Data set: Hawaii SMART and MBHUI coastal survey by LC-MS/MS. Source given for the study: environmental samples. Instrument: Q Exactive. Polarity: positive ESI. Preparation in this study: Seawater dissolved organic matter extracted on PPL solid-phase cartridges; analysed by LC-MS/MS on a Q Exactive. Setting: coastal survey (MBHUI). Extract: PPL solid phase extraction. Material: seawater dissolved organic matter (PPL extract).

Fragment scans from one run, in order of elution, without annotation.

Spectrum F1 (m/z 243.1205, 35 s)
strong (>30%): 80.949 243.120
medium (5-30%): 82.946 126.896 124.898

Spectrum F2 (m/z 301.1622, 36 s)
strong (>30%): 80.948 301.163
medium (5-30%): 82.946 124.897 138.906
weak (<5%): 126.896

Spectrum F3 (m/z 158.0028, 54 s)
strong (>30%): 125.003 106.992 97.008
medium (5-30%): 78.998 84.960

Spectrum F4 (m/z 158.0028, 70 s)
strong (>30%): 125.003 106.992 97.008
medium (5-30%): 78.998

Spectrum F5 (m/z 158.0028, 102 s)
strong (>30%): 125.003 106.992 97.008
medium (5-30%): 78.998

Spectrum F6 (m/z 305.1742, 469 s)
strong (>30%): 305.173 287.164
medium (5-30%): 159.117 163.076 205.122 109.101 177.127 121.102 245.154 119.086 247.132 149.096 135.080 259.170 145.101 287.200 107.086 109.065

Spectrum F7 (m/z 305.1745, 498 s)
strong (>30%): 305.173 287.164
medium (5-30%): 287.201 119.086 133.101 95.086 129.018 159.117 259.168 145.101 121.101 93.070 109.065 157.101 107.086 245.154 173.133 227.143

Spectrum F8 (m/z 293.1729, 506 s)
strong (>30%): 293.173
medium (5-30%): 81.070 141.070 275.165 275.199 142.073 93.071 119.086 109.065 107.086 173.133 159.117 95.086 147.117 257.154 247.170 137.096 133.102

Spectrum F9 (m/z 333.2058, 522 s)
strong (>30%): 333.205 315.195 95.086 107.086 133.101 297.185 81.071
medium (5-30%): 171.117 91.055 121.101 109.065 105.070 159.117 119.086 145.101 287.200 109.102 161.097

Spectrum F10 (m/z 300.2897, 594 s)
strong (>30%): 300.293
medium (5-30%): 104.071 282.279 265.216
weak (<5%): 85.102 95.086 109.102 81.070 252.268 83.086 264.268 269.266 127.112 97.102 107.086 121.101 93.070 240.270

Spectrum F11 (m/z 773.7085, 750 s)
strong (>30%): 210.185 228.196
medium (5-30%): 211.189 474.435 492.443 172.133 227.212
weak (<5%): 154.123 95.086 81.070

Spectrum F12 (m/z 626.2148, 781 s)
strong (>30%): 355.070 299.062 91.058 285.010 223.064 359.029 225.043
medium (5-30%): 371.101 268.978 429.089 373.081 281.051 303.021 167.055 227.022 149.045 297.082
weak (<5%): 283.030
